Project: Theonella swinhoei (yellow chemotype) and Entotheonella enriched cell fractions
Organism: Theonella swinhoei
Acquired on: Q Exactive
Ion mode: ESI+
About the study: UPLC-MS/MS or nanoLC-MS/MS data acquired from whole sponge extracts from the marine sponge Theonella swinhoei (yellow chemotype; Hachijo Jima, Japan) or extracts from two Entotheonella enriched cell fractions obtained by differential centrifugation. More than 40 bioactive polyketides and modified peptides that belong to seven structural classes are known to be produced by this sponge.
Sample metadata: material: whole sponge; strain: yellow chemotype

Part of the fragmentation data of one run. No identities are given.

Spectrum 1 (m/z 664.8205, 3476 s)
strong (>30%): 259.2419 361.2733 363.2887 177.1638 495.2661
medium (5-30%): 189.1637 362.2770 496.2693 260.2451 439.2028

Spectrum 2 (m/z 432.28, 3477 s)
strong (>30%): 133.0860
medium (5-30%): 177.1122 149.0234 413.3686 98.9847 134.0893 117.0913 90.0636
weak (<5%): 119.0858 95.0861

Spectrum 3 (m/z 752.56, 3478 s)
strong (>30%): 175.1329 227.2004 233.1747 157.1221 184.0733
medium (5-30%): 411.3625 228.2043 291.2152 413.2667 176.1361

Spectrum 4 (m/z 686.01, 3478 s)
strong (>30%): 363.2886 259.2418 177.1638 361.2736 260.2452 189.1637 149.0234 364.2916
medium (5-30%): 261.2576 362.2768

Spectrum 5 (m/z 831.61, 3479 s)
strong (>30%): 184.0733 175.1330
medium (5-30%): 413.2662 411.3618 259.2420 233.1745 361.2736 177.1637 299.0615 412.3653

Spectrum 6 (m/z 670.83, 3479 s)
strong (>30%): 364.2924 363.2887 175.1329 255.2316 309.2786 259.2419 227.2004 260.2454 149.0233 233.1745

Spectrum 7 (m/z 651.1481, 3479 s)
strong (>30%): 649.5174 175.1330 453.2191 259.2419 391.2834 233.1746 135.1169 579.3597 363.2894 327.0785

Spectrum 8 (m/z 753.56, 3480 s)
strong (>30%): 175.1329 227.2004 233.1745 157.1222
medium (5-30%): 411.3623 228.2039 291.2160 412.3647 176.1366 447.2933

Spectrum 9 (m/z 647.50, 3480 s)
strong (>30%): 259.2418 647.5029 135.1169 389.2684 361.2732 177.1638
medium (5-30%): 269.2261 391.2824 175.1330 260.2453

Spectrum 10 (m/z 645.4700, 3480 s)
strong (>30%): 259.2417 389.2681 361.2730 135.1168 177.1637
medium (5-30%): 175.1328 269.2260 189.1636 233.1747 157.1222

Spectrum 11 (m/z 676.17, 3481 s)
strong (>30%): 175.1329 157.1224 233.1745
medium (5-30%): 149.0233 176.1365 439.1504 309.2265 159.1380 563.3770 251.1847

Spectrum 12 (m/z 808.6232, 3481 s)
strong (>30%): 184.0734 59.0500
medium (5-30%): 86.0970 57.0344 117.0913 87.0447 125.0001 115.0757 185.0770

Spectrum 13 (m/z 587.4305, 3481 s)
strong (>30%): 313.2733 551.5030 175.1328 552.5074 157.1223 314.2767
medium (5-30%): 233.1745 299.2577 327.2891 413.2653

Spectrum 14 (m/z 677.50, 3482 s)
strong (>30%): 175.1330 233.1746 157.1225
medium (5-30%): 149.0232 176.1366 605.3748 439.1481 447.2893 234.1780 621.4173

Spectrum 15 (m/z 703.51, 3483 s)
strong (>30%): 175.1328 357.2629 312.3258 149.0233 537.5234 233.1746 431.3002
medium (5-30%): 171.0646 157.1225 151.1481

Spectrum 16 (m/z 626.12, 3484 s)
strong (>30%): 175.1329 149.0233 227.2005 157.1223 233.1746
medium (5-30%): 167.0338 176.1362 150.0266 159.1381 505.3361

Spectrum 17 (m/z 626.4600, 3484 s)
strong (>30%): 175.1329 227.2005 149.0233 157.1223 233.1744
medium (5-30%): 167.0343 299.0611 225.0426 291.2161 176.1361

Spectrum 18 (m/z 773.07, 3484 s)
strong (>30%): 184.0733
medium (5-30%): 175.1328 191.1429 233.1747 413.2658
weak (<5%): 509.2276

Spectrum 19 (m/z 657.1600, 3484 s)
strong (>30%): 175.1328 157.1223 233.1745
medium (5-30%): 227.2004 291.2161 621.4168 159.1381 176.1366 563.3780 505.3336

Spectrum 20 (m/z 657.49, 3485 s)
strong (>30%): 175.1328 233.1745 157.1224
medium (5-30%): 227.2009 447.2907 621.4182 176.1365 291.2160 367.2669 159.1381

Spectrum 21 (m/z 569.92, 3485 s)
strong (>30%): 313.2730 299.2577 537.4875 175.1329 550.5560 528.2998 227.2001 551.4926 529.3007 311.2567

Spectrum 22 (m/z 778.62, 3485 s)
strong (>30%): 184.0733 167.0338 175.1331 227.2005
medium (5-30%): 411.3622 241.1796 255.2314 233.1736 259.1909 285.0089

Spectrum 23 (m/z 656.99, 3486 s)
strong (>30%): 175.1330 233.1746 157.1224
medium (5-30%): 227.2004 149.0233 159.1381 176.1366 291.2150 621.4158 447.2904

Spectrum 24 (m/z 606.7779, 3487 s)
strong (>30%): 175.1329 157.1223 233.1745
medium (5-30%): 149.0233 294.2772 325.2725 133.0861 278.2839 176.1361 265.9614

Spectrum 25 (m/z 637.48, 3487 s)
strong (>30%): 175.1329 327.0774 233.1746 157.1224 149.0233 453.2185
medium (5-30%): 311.2942 283.2633 454.2220 579.3593

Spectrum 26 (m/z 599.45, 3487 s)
strong (>30%): 175.1329 157.1224 313.2733 233.1747 296.2944 149.0234
medium (5-30%): 278.2839 314.3055 327.2890 284.2946

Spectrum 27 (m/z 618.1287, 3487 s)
strong (>30%): 175.1329 233.1743 157.1223
medium (5-30%): 455.3183 283.2040 227.2004 149.0231 159.1382 176.1364 505.3317

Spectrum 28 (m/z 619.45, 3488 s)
strong (>30%): 175.1330 157.1223 233.1742
medium (5-30%): 227.2003 176.1358 149.0232 159.1375 309.2261 251.1847 291.2165

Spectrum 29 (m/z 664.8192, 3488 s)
strong (>30%): 259.2419 361.2734 363.2888 495.2656 177.1638
medium (5-30%): 439.2031 496.2688 189.1637 175.1332 362.2770

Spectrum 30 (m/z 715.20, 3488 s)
strong (>30%): 474.4153 475.4185 713.6481 712.6446
medium (5-30%): 175.1329 476.4214 233.1745 149.0233 157.1224 227.2004

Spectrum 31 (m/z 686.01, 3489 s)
strong (>30%): 363.2887 259.2418 177.1638 361.2736 189.1637 149.0234 260.2451 261.2575
medium (5-30%): 175.1330 364.2925

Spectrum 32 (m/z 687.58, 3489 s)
strong (>30%): 149.0233 175.1329 363.2888 177.1638 364.2922 255.2314 259.2421 233.1745 309.2781 260.2450

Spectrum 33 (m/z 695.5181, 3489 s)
strong (>30%): 175.1329 149.0233 233.1746 284.2944 157.1222
medium (5-30%): 157.0861 411.3618 447.2917 291.2159 227.2003

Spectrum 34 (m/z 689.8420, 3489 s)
strong (>30%): 175.1328 149.0232 233.1744 157.1222 285.2420 687.4923
medium (5-30%): 227.2005 309.2793 255.2316 363.2864

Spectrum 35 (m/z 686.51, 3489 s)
strong (>30%): 363.2887 259.2417 177.1637 149.0233 189.1636
medium (5-30%): 261.2575 175.1330 361.2730 364.2926 260.2449

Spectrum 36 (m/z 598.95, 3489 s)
strong (>30%): 175.1328 313.2732 296.2946 157.1222 278.2837 233.1746 314.3071
medium (5-30%): 580.5683 149.0232 327.2891

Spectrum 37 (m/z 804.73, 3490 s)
strong (>30%): 413.2660 411.3621 184.0734 412.3654 414.2693
medium (5-30%): 301.1408 413.3683 302.1441 189.0160 175.1331

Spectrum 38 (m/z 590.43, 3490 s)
strong (>30%): 175.1329 157.1224 149.0234 233.1745
medium (5-30%): 413.2670 310.3102 133.0859 325.2729 176.1365 314.2759

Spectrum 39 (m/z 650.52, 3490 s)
strong (>30%): 259.2419 175.1329 135.1169 391.2835 650.5217 363.2891 260.2453 157.1223 648.5079 233.1745

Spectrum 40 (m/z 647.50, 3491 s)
strong (>30%): 259.2417 647.5036 135.1169 361.2731 177.1637 389.2684
medium (5-30%): 175.1331 391.2842 269.2259 260.2449

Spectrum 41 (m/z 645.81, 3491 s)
strong (>30%): 259.2418 389.2685 135.1168 361.2734 175.1330 177.1637
medium (5-30%): 269.2263 233.1745 157.1224 189.1638

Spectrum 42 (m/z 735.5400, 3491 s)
strong (>30%): 184.0734
medium (5-30%): 175.1330 227.2006 233.1746 174.9924 157.1224 185.0769 251.0001
weak (<5%): 411.3618 167.0340

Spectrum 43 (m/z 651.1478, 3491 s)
strong (>30%): 175.1330 649.5184 259.2417 391.2841 233.1745 157.1223 453.2195 135.1169 363.2881 579.3592

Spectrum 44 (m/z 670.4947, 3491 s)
strong (>30%): 363.2889 364.2923 175.1330 149.0234 227.2004 259.2418 233.1746 260.2453 255.2315 177.1638

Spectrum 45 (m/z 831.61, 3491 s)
strong (>30%): 184.0734
medium (5-30%): 411.3618 175.1331 233.1745 412.3654 413.2659

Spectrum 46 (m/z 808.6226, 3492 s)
strong (>30%): 184.0734 59.0500
medium (5-30%): 86.0971 117.0913 57.0344 125.0001 87.0446 115.0757 185.0771
weak (<5%): 411.3622

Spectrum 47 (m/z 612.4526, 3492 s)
strong (>30%): 175.1329 157.1224 233.1747 227.2006 277.0860 285.0092
medium (5-30%): 333.1487 355.0704 327.2896 299.0613

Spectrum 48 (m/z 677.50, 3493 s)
strong (>30%): 175.1329 233.1746 157.1224
medium (5-30%): 149.0233 176.1362 284.2945 159.1380 439.1480 505.3337 621.4170

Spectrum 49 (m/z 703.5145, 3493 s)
strong (>30%): 175.1329 312.3257 149.0233 535.2430 233.1744 157.1224
medium (5-30%): 536.2468 313.3293 184.0731 357.2633

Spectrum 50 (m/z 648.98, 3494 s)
strong (>30%): 259.2420 135.1169 391.2841 175.1330 389.2686 177.1638 361.2735
medium (5-30%): 363.2886 260.2458 269.2249

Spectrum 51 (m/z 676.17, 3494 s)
strong (>30%): 175.1328 233.1747 157.1223
medium (5-30%): 149.0232 284.2933 439.1484 176.1366 159.1382 309.2267 563.3751

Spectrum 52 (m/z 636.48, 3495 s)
strong (>30%): 175.1329 233.1746 157.1223 327.0779
medium (5-30%): 149.0234 453.2188 579.3600 159.1378 291.2143 454.2206

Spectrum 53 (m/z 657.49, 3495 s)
strong (>30%): 175.1329 233.1745 157.1222
medium (5-30%): 227.2001 447.2921 505.3353 563.3717 621.4185 149.0229 389.2500

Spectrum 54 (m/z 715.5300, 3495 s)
strong (>30%): 475.4186 474.4152 713.6476 175.1330
medium (5-30%): 476.4217 233.1747 149.0233 227.2004 157.1223 712.6461

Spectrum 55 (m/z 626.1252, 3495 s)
strong (>30%): 175.1328 149.0233 227.2004 157.1224 233.1743
medium (5-30%): 176.1361 447.2919 159.1379 150.0267 167.0339

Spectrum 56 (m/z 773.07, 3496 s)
strong (>30%): 184.0733
medium (5-30%): 191.1430 175.1329 509.2272 383.0860 233.1745
weak (<5%): 192.1462 413.2657

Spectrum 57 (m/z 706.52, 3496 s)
strong (>30%): 227.2003 233.1743 565.5180
medium (5-30%): 411.3614 536.2455 563.5403 291.2151 566.5215 312.3254 535.2389

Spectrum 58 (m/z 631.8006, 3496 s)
strong (>30%): 175.1329 283.2051 529.2979 149.0234 157.1223 233.1747
medium (5-30%): 279.1010 530.3007 227.1432 333.1483

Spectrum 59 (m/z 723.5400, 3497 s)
strong (>30%): 175.1329 312.3258 184.0733 233.1746 157.1224
medium (5-30%): 297.2571 411.3618 472.3996 313.3290 495.2657

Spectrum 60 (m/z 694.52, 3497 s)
strong (>30%): 175.1330 149.0234 284.2946 233.1747 157.1223
medium (5-30%): 157.0861 411.3607 282.2786 227.2006 285.2974
